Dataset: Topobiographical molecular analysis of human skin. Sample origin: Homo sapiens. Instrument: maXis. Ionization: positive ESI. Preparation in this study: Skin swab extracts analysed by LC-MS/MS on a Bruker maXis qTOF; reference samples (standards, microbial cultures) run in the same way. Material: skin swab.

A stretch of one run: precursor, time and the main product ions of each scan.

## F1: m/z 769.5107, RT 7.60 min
113.0595:4%
133.1039:5%
163.0254:4%
226.1306:4%
282.2753:4%
338.1007:4%
477.3670:4%
672.5253:80%
673.5255:24%
674.5363:8%
675.5187:8%
677.4802:100%
681.5033:4%
766.6149:5%

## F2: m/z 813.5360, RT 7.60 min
133.0841:9%
203.0576:5%
231.1359:5%
265.1727:5%
293.1677:5%
419.2359:5%
485.2362:5%
716.0618:6%
716.5466:100%
717.5532:46%
718.5632:10%
719.5426:7%
721.5044:82%
722.5125:12%

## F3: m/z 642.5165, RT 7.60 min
131.0725:7%
133.0833:14%
138.0975:5%
177.1114:7%
221.1338:5%
261.2087:4%
315.2921:5%
344.3182:4%
363.2249:4%
415.2584:4%
625.4858:39%
626.4911:10%
627.4901:5%
642.5122:100%

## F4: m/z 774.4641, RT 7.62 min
107.0736:10%
125.0944:11%
221.1329:10%
252.1625:10%
339.2861:35%
419.2420:33%
441.2231:22%
443.2102:12%
507.3533:11%
677.4799:100%
678.4849:33%
679.4875:11%
693.4633:12%
699.5497:11%

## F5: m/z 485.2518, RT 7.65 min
102.0706:3%
107.0820:2%
142.9391:4%
168.1111:3%
209.1197:2%
313.2679:5%
362.3558:3%
407.3935:3%
441.2245:13%
442.2253:8%
443.2308:3%
482.3625:11%
483.3640:4%
485.2509:100%

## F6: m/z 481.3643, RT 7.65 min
142.9365:13%
226.0679:4%
226.8667:7%
284.2689:9%
285.2801:7%
346.2319:4%
383.3074:8%
441.2218:35%
442.2277:12%
457.2752:5%
463.2711:5%
479.2726:5%
479.3464:24%
481.3618:100%

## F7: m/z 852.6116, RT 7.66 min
173.1519:3%
289.2307:3%
290.2339:3%
339.2868:9%
340.2874:4%
419.2399:5%
420.2456:2%
441.2234:12%
442.2277:3%
757.5259:3%
807.9933:6%
848.6505:13%
849.6683:5%
852.6097:100%

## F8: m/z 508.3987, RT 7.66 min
105.0650:12%
121.0986:7%
123.0777:7%
133.0838:13%
147.1123:8%
149.1301:9%
227.1663:8%
283.1736:25%
343.3203:14%
383.3120:7%
427.3351:10%
465.2815:8%
493.4083:100%
494.4144:14%

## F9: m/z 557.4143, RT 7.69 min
133.0860:13%
224.0643:11%
299.0615:14%
355.0683:18%
357.0661:12%
371.1009:18%
372.1028:11%
373.1019:17%
548.8974:22%
549.4004:21%
549.9035:14%
554.4613:20%
555.4593:13%
557.4136:100%

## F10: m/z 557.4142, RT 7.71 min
225.0533:15%
243.1552:13%
297.0819:13%
371.0952:14%
372.0982:20%
394.2521:12%
421.2390:15%
538.3802:14%
548.9007:20%
549.4138:12%
555.2870:12%
555.4072:11%
555.4557:15%
557.4081:100%

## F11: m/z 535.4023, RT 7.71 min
102.0672:12%
133.0851:9%
221.1369:9%
414.7657:9%
471.1927:9%
518.3802:8%
526.8875:46%
527.3451:8%
527.3865:24%
528.3776:8%
529.3584:15%
529.8703:10%
530.3694:10%
535.3990:100%

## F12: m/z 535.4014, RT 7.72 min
125.0811:6%
155.1024:6%
263.2208:5%
364.3080:5%
414.7538:6%
468.1377:6%
473.3573:6%
526.8863:31%
527.3854:30%
527.8911:14%
529.3682:8%
529.8621:9%
530.3779:12%
535.3992:100%

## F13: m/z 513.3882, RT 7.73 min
117.0903:20%
177.1063:19%
188.1380:16%
329.2100:15%
378.2039:17%
455.2980:22%
460.8405:15%
496.3645:18%
504.8725:100%
505.3740:95%
505.8778:42%
507.3488:40%
507.8507:22%
511.3182:16%

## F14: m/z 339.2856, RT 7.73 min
106.0639:5%
110.9742:6%
119.0823:6%
151.1524:5%
194.1676:7%
237.0432:6%
307.2735:5%
321.3183:3%
337.0048:5%
337.1027:54%
339.2845:100%

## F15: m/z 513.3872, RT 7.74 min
177.0898:15%
313.3147:12%
341.0389:9%
345.1968:10%
347.2196:10%
397.2631:11%
455.3129:11%
504.8707:63%
505.3708:33%
505.8741:25%
507.3504:27%
510.3953:22%
511.3369:31%
513.3826:100%

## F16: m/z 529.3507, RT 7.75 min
105.0752:18%
142.9378:19%
167.0643:22%
227.0913:20%
295.1530:36%
302.6973:17%
353.2456:19%
354.2473:35%
390.1729:19%
397.2614:23%
413.2571:19%
526.3721:19%
527.3495:34%
529.3472:100%

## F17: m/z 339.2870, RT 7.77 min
95.9465:4%
105.0324:5%
130.9972:5%
149.0079:4%
155.9727:5%
182.0725:5%
190.0068:5%
193.1991:5%
197.1879:5%
244.1234:4%
323.2674:5%
336.3773:5%
337.1011:23%
339.2853:100%

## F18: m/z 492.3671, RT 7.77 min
133.0853:12%
149.1268:9%
155.1035:10%
172.1200:8%
177.1106:12%
210.1169:11%
215.1852:8%
313.3097:9%
362.2314:10%
371.2319:9%
373.2123:11%
482.8647:8%
483.3573:10%
492.3641:100%

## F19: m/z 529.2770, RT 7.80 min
142.9414:4%
153.0860:5%
199.0868:4%
229.1513:5%
249.1786:5%
266.3006:4%
295.1511:11%
339.2202:4%
371.2529:5%
450.4152:7%
452.3990:5%
471.3152:5%
527.3214:4%
529.2762:100%

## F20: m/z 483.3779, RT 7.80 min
133.0832:9%
142.9405:8%
153.0934:6%
169.9644:7%
171.1120:9%
183.2064:6%
191.1046:8%
195.1206:31%
268.1433:7%
384.3177:11%
405.3562:10%
463.2692:11%
481.3632:100%
483.3756:99%

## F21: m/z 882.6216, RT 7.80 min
114.0893:3%
153.1623:3%
231.1931:3%
329.2358:3%
355.3023:3%
360.2551:3%
377.2126:3%
485.2506:17%
486.2578:8%
487.2458:5%
866.5436:3%
878.6599:19%
879.6690:15%
882.6199:100%

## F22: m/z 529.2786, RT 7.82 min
142.9385:4%
239.1552:3%
317.2403:3%
354.2512:4%
371.2557:4%
401.2982:3%
406.3874:7%
449.3754:3%
450.3805:4%
485.2472:11%
486.2546:5%
491.3642:4%
527.3894:4%
529.2768:100%

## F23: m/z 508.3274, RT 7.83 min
107.0881:5%
121.0429:5%
129.0952:6%
177.0869:6%
215.1659:6%
313.2479:7%
372.2044:6%
383.3116:100%
384.3138:19%
427.3376:45%
428.3389:10%
463.2686:77%
464.2726:9%
465.2653:7%

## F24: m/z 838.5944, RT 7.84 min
270.2114:3%
299.9294:3%
383.3115:4%
405.2976:3%
479.2277:3%
485.2515:56%
486.2507:7%
487.2548:5%
529.2765:4%
817.6144:4%
834.6410:17%
835.6348:13%
836.6411:5%
838.5925:100%

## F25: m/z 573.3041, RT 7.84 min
116.0803:7%
142.9374:11%
145.1214:8%
166.0884:8%
213.0742:7%
263.1595:6%
312.2458:6%
317.1553:6%
450.4220:8%
485.2590:6%
536.9858:8%
537.5250:6%
571.3917:13%
573.2995:100%

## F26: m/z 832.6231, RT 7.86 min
121.1004:5%
133.0829:12%
243.1707:6%
253.1044:6%
269.7214:5%
274.0619:5%
279.1607:6%
342.2075:5%
487.2481:8%
675.9818:5%
815.6138:13%
828.5814:5%
830.5791:7%
832.6320:100%

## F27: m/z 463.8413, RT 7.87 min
173.1529:7%
214.1543:19%
243.1782:9%
272.6997:7%
297.2831:7%
383.3119:100%
384.3152:25%
449.3787:7%
452.8432:10%
453.3474:7%
455.3226:21%
455.8274:14%
461.3628:7%
463.8412:12%

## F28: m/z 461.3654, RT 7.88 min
115.1123:9%
151.0950:11%
173.1511:13%
214.1536:8%
231.1950:8%
361.3316:28%
362.3322:23%
378.3599:8%
379.3558:13%
383.3122:100%
452.8455:28%
453.3527:12%
455.3249:33%
459.3792:12%

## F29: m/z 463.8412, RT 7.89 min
115.1109:24%
173.1520:16%
231.1941:20%
243.1731:15%
269.7240:12%
272.1912:24%
383.3098:100%
384.3137:33%
385.3182:13%
452.8486:33%
453.3492:25%
455.3277:22%
455.8275:36%
463.8370:25%

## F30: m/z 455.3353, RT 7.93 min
117.0868:14%
119.0866:8%
136.9551:8%
173.1502:11%
174.1580:11%
201.1328:8%
205.0819:17%
245.1808:7%
297.2194:9%
361.3293:18%
391.3245:8%
453.2130:11%
453.2963:29%
455.3348:100%

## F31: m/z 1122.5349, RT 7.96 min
177.0888:14%
178.0947:12%
377.1998:18%
423.1937:9%
529.2785:26%
530.2797:11%
545.2385:15%
599.2834:16%
617.3282:34%
618.3341:16%
745.3328:17%
799.3817:27%
1000.4870:8%
1122.5331:100%

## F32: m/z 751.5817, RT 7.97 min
115.1091:12%
117.0905:5%
145.1214:3%
161.1296:3%
173.1525:11%
175.1279:3%
195.1439:5%
407.3307:4%
485.3493:4%
599.3230:3%
620.2914:3%
743.5624:6%
749.5362:4%
751.5710:100%

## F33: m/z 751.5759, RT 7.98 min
115.1108:9%
117.0905:13%
173.1510:17%
175.1316:6%
233.1743:6%
327.7513:6%
356.7730:5%
529.2701:5%
735.5656:5%
743.0543:7%
743.5538:11%
748.4606:5%
749.4070:5%
751.5693:100%

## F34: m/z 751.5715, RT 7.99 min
115.1091:5%
117.0891:5%
173.1530:13%
174.1551:4%
175.1316:5%
233.1748:4%
234.1772:3%
289.2330:5%
309.2319:4%
743.5539:3%
744.0707:3%
749.4146:6%
749.5383:4%
751.5715:100%

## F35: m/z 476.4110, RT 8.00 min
109.1004:3%
133.0845:13%
135.1173:2%
141.1652:2%
149.1295:2%
177.1109:7%
189.1583:2%
221.1376:2%
225.2572:4%
239.1471:19%
269.2807:2%
313.3072:7%
357.3349:4%
463.3977:100%

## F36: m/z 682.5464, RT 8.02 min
89.0582:8%
97.1049:7%
177.1169:7%
226.1516:8%
243.2266:7%
309.1934:13%
365.1381:10%
383.3452:17%
445.3269:8%
529.2750:10%
603.4360:11%
665.5221:19%
666.5181:24%
682.5452:100%

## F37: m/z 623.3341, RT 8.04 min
132.0897:8%
135.0421:10%
161.0943:8%
161.1347:7%
217.1654:8%
248.9120:8%
287.1969:9%
288.9685:9%
309.9560:9%
398.3367:12%
507.2910:11%
586.4174:8%
621.4274:8%
623.3339:100%

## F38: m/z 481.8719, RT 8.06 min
115.1115:23%
117.0911:26%
173.1521:67%
175.1255:18%
231.1918:35%
232.1918:21%
233.1738:20%
239.1473:19%
289.2345:30%
298.7378:21%
405.3125:18%
463.3960:100%
464.4046:44%
481.8691:45%

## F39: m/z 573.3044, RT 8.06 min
142.9374:7%
201.0848:3%
257.0481:3%
327.2043:3%
361.2662:3%
406.2867:3%
449.3792:5%
453.3581:3%
469.3469:3%
493.3442:3%
494.4356:15%
495.4431:5%
554.0132:3%
573.3030:100%

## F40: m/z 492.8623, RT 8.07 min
115.1107:16%
173.1522:45%
231.1938:15%
233.1724:11%
243.1744:16%
272.1952:15%
481.8676:42%
482.3726:35%
482.8715:24%
484.3485:50%
484.8484:34%
485.3493:12%
490.3831:26%
492.8605:100%

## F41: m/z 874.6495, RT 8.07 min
149.1317:9%
173.1544:14%
227.2068:11%
230.0249:9%
311.2916:22%
312.2964:14%
325.8175:9%
331.0818:8%
338.2139:10%
353.3039:10%
533.3246:9%
780.5356:11%
854.4069:9%
874.6434:100%

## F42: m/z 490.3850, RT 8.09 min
115.1106:27%
173.1525:39%
214.1530:16%
231.1938:25%
233.1729:14%
243.1752:14%
269.7162:14%
289.2349:17%
481.8695:100%
482.3723:57%
482.8726:27%
484.3481:60%
484.8481:18%
490.3819:36%

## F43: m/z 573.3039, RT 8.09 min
123.1210:4%
134.0207:4%
142.9379:4%
239.0912:4%
277.2241:4%
336.2789:4%
493.4084:11%
494.4407:13%
495.4489:7%
556.4541:4%
556.4997:4%
557.4019:5%
571.3237:5%
573.3010:100%

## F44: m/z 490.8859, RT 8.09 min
115.1105:20%
117.0905:12%
173.1519:56%
214.1545:19%
231.1949:17%
269.7161:20%
272.1953:15%
301.2167:15%
481.8685:100%
482.3714:51%
482.8711:31%
484.3474:37%
484.8507:29%
490.8830:24%

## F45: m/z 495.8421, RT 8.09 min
115.1117:17%
173.1527:44%
214.1550:14%
231.1924:15%
243.1740:24%
272.1949:11%
301.7156:12%
484.3479:68%
484.8488:62%
485.3479:13%
492.8610:100%
493.3635:62%
493.8620:20%
495.8417:83%

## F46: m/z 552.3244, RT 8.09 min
141.1137:3%
141.1397:2%
259.8801:2%
283.1708:5%
286.2811:3%
373.0845:2%
471.3634:100%
472.3654:28%
473.3708:15%
474.3738:4%
533.4404:11%
534.4466:5%
536.9904:3%
550.4657:7%

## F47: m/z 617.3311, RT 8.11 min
195.0575:10%
225.1958:6%
239.0860:7%
361.2660:6%
469.3370:6%
493.3363:6%
494.4239:6%
497.3766:11%
513.3789:9%
537.3672:5%
538.4636:19%
539.4705:6%
615.4297:6%
617.3292:100%

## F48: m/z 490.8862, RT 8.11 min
115.1111:25%
117.0893:19%
173.1524:47%
214.1532:29%
231.1949:31%
243.1744:31%
272.1956:22%
481.8691:100%
482.3690:66%
482.8716:26%
484.3480:79%
484.8488:45%
485.3512:20%
490.8835:31%

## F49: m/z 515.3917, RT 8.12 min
123.0416:16%
160.1444:6%
177.0897:7%
177.1090:6%
211.0925:13%
227.1303:10%
243.1614:10%
287.2015:6%
329.2142:7%
339.2254:7%
377.1960:7%
512.3895:17%
513.3521:32%
515.3897:100%

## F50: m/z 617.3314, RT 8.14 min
142.9377:3%
151.0308:1%
193.0403:2%
195.0600:2%
239.0868:3%
243.1187:2%
327.2066:2%
405.2918:2%
497.3791:6%
514.3666:2%
537.3719:3%
538.4656:18%
539.4683:5%
617.3287:100%

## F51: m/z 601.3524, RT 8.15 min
133.0649:8%
135.0434:11%
161.0582:14%
161.0917:23%
162.0632:10%
189.0538:100%
190.0564:14%
191.0606:10%
321.1467:23%
471.2148:39%
472.2207:11%
473.2232:9%
552.8814:7%
582.5092:7%

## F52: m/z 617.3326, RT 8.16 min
133.0855:3%
142.9375:3%
177.1131:2%
239.0852:3%
243.1179:3%
405.2886:3%
497.3807:4%
498.3741:4%
513.3746:3%
537.3728:4%
537.4365:8%
538.4647:16%
539.4720:5%
617.3282:100%

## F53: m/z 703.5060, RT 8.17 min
124.0869:15%
133.0833:21%
365.1342:16%
377.2057:23%
575.3879:24%
585.4383:17%
603.4402:100%
604.4466:49%
605.4622:14%
683.4017:14%
684.3890:16%
697.4877:15%
700.5423:25%
703.5016:61%

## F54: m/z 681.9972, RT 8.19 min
133.0844:14%
365.1376:8%
559.4166:41%
560.4167:14%
582.4840:9%
598.4869:23%
599.4873:18%
600.4895:7%
603.4412:100%
604.4455:41%
605.4496:9%
639.3765:13%
680.3248:8%
681.9985:18%

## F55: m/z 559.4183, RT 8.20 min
100.0857:7%
125.1011:7%
141.1113:7%
160.1141:7%
175.1279:7%
242.8638:7%
313.2830:7%
392.3239:7%
393.3484:8%
500.8452:7%
509.1508:7%
509.3303:7%
541.5750:7%
559.4130:100%

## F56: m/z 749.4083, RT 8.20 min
117.0892:5%
173.1515:13%
231.1930:9%
243.1742:5%
289.2338:5%
327.7599:8%
347.2740:6%
541.4120:5%
629.4583:20%
630.4572:5%
648.4717:6%
649.4720:8%
743.0580:6%
749.4075:100%

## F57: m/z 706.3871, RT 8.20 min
142.9369:9%
195.0588:7%
239.0851:11%
265.0963:5%
283.1123:5%
287.1444:4%
541.4050:5%
585.4329:77%
586.4373:23%
587.4344:7%
601.4286:6%
625.4248:5%
626.5108:5%
706.3838:100%

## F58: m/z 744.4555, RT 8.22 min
115.1114:4%
173.1530:5%
175.1306:3%
185.1317:3%
214.1507:3%
227.1980:3%
231.1923:4%
272.1941:3%
629.4589:11%
644.5327:3%
647.4695:100%
648.4727:37%
649.4746:10%
663.4325:3%

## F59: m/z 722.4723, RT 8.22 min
124.9877:6%
133.0860:10%
218.0510:5%
251.0210:5%
582.4182:5%
598.5014:5%
625.4848:16%
626.5142:38%
627.5182:27%
642.3810:5%
642.5128:100%
643.5155:27%
644.5162:5%
647.4677:31%

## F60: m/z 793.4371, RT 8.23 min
227.1980:3%
243.1179:2%
629.4592:3%
670.5464:3%
673.4852:21%
674.4863:9%
675.4905:3%
691.4891:7%
692.4976:13%
693.4999:7%
694.5068:3%
705.3883:7%
791.5776:4%
793.4336:100%

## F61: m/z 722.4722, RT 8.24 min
133.0826:4%
332.1861:3%
506.3329:3%
598.4779:3%
621.3961:5%
625.4832:9%
626.4268:3%
626.5187:24%
627.5244:4%
642.5131:100%
643.5170:52%
644.5161:10%
647.4665:21%
719.3262:3%

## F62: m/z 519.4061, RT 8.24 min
115.1091:15%
117.0896:13%
173.1534:35%
231.1936:15%
269.7163:19%
289.2392:14%
311.2928:16%
510.8897:100%
511.3905:51%
511.8933:24%
512.3983:16%
513.3691:37%
513.8633:26%
519.4028:86%

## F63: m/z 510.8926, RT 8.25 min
115.1106:24%
117.0899:39%
173.1516:81%
231.1944:40%
233.1727:29%
241.1956:35%
269.7183:44%
289.2368:25%
298.7360:27%
299.2416:18%
356.7801:21%
462.3517:22%
508.3985:21%
510.8884:100%

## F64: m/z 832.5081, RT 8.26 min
157.1194:4%
708.4688:3%
717.5107:11%
718.5141:3%
731.5648:7%
732.5673:2%
733.5663:3%
735.5240:100%
736.5240:28%
737.5268:7%
738.5399:5%
749.4050:7%
750.4271:3%
830.6528:3%

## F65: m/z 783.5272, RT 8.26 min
141.1090:6%
153.0885:5%
189.0461:5%
207.0547:6%
315.0027:5%
509.8779:7%
561.5119:6%
663.4532:6%
669.5154:8%
686.5392:89%
687.5471:45%
688.5349:17%
691.4976:100%
692.4943:9%

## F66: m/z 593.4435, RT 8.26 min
133.0851:15%
137.1017:7%
177.1124:9%
215.1251:9%
463.2466:8%
515.3734:8%
583.2198:7%
584.9277:27%
585.4290:9%
585.9285:10%
586.4228:8%
588.3928:9%
590.4738:8%
593.4403:100%

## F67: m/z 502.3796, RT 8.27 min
115.1122:61%
117.0898:54%
173.1524:100%
175.1319:28%
231.1937:21%
233.1736:74%
234.1758:17%
291.2155:54%
349.2588:27%
407.2968:21%
425.3079:20%
465.3358:18%
499.3962:56%
500.4020:40%

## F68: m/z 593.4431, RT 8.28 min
133.0848:11%
155.0974:9%
213.1496:11%
242.0619:11%
285.1552:9%
290.1525:10%
314.2514:10%
402.2705:9%
463.2850:10%
524.3602:11%
567.2979:9%
584.9209:17%
591.3870:10%
593.4393:100%

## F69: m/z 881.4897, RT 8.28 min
232.0496:3%
748.0342:3%
749.4109:9%
750.4103:5%
761.5371:22%
762.5402:9%
763.5336:5%
779.5353:3%
780.5515:9%
781.5536:13%
782.5499:3%
793.4293:10%
795.4136:4%
881.4863:100%

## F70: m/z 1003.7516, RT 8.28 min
115.1099:19%
117.0910:9%
173.1152:13%
173.1526:100%
175.1323:10%
231.1960:42%
289.2342:31%
307.2420:10%
347.2750:24%
579.4375:10%
906.6768:13%
907.6747:10%
911.6157:21%
1003.7538:22%

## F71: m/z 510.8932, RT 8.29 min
115.1108:40%
117.0890:20%
173.1529:100%
214.1523:33%
231.1939:36%
232.1983:12%
233.1731:35%
243.1749:25%
269.7175:35%
289.2357:17%
298.7407:22%
327.7631:12%
347.2785:13%
510.8900:84%

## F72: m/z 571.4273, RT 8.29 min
102.0645:12%
115.9614:12%
173.1178:11%
264.2701:14%
325.2149:12%
440.2518:12%
562.9148:40%
563.4202:12%
563.9114:14%
565.3893:18%
568.4762:16%
569.4803:14%
569.5331:16%
571.4271:100%

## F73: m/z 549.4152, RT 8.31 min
115.0725:10%
157.0148:10%
177.1126:11%
191.1788:9%
298.1725:9%
339.7147:9%
439.9891:10%
536.9903:13%
539.4929:12%
540.9003:57%
541.4008:56%
541.9055:14%
547.4338:27%
549.4146:100%

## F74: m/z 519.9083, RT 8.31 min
115.1108:22%
117.0899:12%
173.1527:33%
231.1942:16%
233.1725:10%
243.1751:11%
269.7181:14%
510.8905:100%
511.3923:51%
511.8934:23%
513.3672:58%
513.8683:20%
514.3681:11%
519.9041:44%

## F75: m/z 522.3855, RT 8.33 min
115.1108:24%
173.1528:62%
214.1527:15%
231.1936:19%
233.1721:15%
272.1952:18%
510.8894:55%
511.3920:64%
511.8943:20%
513.3682:53%
513.8697:31%
519.4031:51%
519.9062:44%
522.3828:100%

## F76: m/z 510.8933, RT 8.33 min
115.1117:16%
117.0908:13%
173.1513:100%
214.1530:14%
231.1928:40%
233.1729:37%
241.2030:15%
243.1760:15%
269.7148:28%
270.2216:18%
289.2343:21%
298.7399:23%
356.7796:13%
510.8892:64%

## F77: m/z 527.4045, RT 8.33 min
384.2351:10%
392.7517:7%
512.4127:8%
518.8858:86%
519.3882:40%
519.8945:16%
521.3622:12%
521.8555:7%
524.3568:100%
524.8595:86%
525.2820:8%
525.3638:61%
525.8637:10%
527.4012:87%

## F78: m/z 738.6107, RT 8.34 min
145.1214:100%
146.1269:14%
217.1788:33%
218.1810:9%
231.1884:8%
289.2367:35%
290.2422:12%
361.2953:15%
362.2955:8%
434.3585:9%
599.4188:13%
721.5829:10%
722.5810:8%
736.5326:7%

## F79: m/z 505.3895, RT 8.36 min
95.0876:10%
133.0844:14%
175.1318:22%
243.1595:17%
485.7990:13%
496.8758:85%
496.9372:11%
497.3791:44%
497.8756:24%
498.3720:16%
499.3549:37%
499.8539:23%
503.3647:19%
505.3879:100%

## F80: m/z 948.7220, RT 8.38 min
133.0847:4%
161.1195:3%
267.1513:4%
285.1821:4%
331.1433:3%
373.1996:4%
485.2815:4%
532.3701:4%
932.7012:8%
945.6085:4%
945.8013:5%
946.6506:4%
946.7084:5%
948.7184:100%

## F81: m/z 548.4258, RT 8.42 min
115.1111:10%
117.0888:12%
173.1518:19%
214.1515:12%
231.1939:10%
233.1693:15%
269.7189:12%
539.9097:72%
540.4157:58%
540.9148:18%
542.3909:17%
542.8878:13%
543.3940:9%
548.4263:100%

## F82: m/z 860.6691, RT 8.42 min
177.1098:3%
185.1329:4%
227.1966:4%
231.1813:3%
237.9532:3%
239.1539:4%
265.1566:6%
353.2164:4%
589.3820:4%
843.6379:7%
844.6302:6%
846.6259:4%
858.6532:7%
860.6655:100%

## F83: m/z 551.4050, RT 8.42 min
115.1116:19%
173.1527:30%
269.7208:32%
539.4949:31%
539.9129:76%
540.4127:84%
540.9182:32%
542.3836:41%
542.8913:35%
548.4246:99%
548.4883:19%
548.9258:100%
549.4301:48%
551.4033:65%

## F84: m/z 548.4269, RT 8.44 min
115.1110:19%
117.0916:11%
173.1523:26%
214.1534:8%
231.1956:12%
269.7165:12%
270.2192:6%
301.2198:8%
539.9115:84%
540.4121:61%
540.9152:22%
542.3892:31%
542.8937:14%
548.4246:100%

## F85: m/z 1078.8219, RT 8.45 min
115.0704:2%
115.1099:5%
117.0893:2%
173.1524:3%
175.1333:2%
231.1902:5%
289.2329:3%
405.3257:2%
405.9757:2%
481.3630:2%
502.2612:2%
561.3754:2%
1062.8151:2%
1078.8162:100%

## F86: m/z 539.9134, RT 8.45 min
115.1103:37%
117.0899:25%
173.1520:65%
231.1967:27%
232.1979:15%
233.1714:30%
243.1758:20%
251.1838:17%
269.7169:40%
289.2376:20%
298.7373:23%
327.7632:15%
356.7815:18%
539.9151:100%

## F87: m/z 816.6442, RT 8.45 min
133.0844:4%
134.0897:4%
227.2005:10%
228.1992:5%
309.1918:4%
341.3396:3%
413.2601:5%
420.3417:3%
429.2405:9%
675.8008:3%
799.6082:10%
800.6222:4%
814.6274:6%
816.6403:100%

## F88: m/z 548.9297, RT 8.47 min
115.1114:13%
117.0901:11%
173.1525:31%
231.1928:14%
269.7168:16%
298.7396:11%
327.7597:7%
539.9120:100%
540.4133:58%
540.9150:21%
541.4174:9%
542.3901:26%
542.8911:15%
548.9271:76%

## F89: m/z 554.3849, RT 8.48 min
115.1109:10%
173.1524:18%
214.1532:18%
243.1769:9%
272.1961:11%
542.3867:21%
542.8909:24%
543.3930:22%
543.8913:6%
550.9023:73%
551.4036:100%
551.9067:88%
552.4084:30%
554.3835:55%

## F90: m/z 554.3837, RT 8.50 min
115.1109:8%
173.1510:20%
214.1531:11%
243.1774:9%
272.1951:8%
301.2164:10%
542.3870:14%
542.8931:28%
543.3927:15%
550.9033:74%
551.4041:100%
551.9067:78%
552.4072:29%
554.3843:41%

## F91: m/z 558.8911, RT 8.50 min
115.0768:10%
173.1515:24%
253.1614:11%
262.1961:11%
405.1761:15%
473.4093:11%
513.3723:12%
550.3776:27%
550.8772:23%
551.3806:16%
553.9293:17%
555.8837:11%
556.4022:17%
558.8932:100%
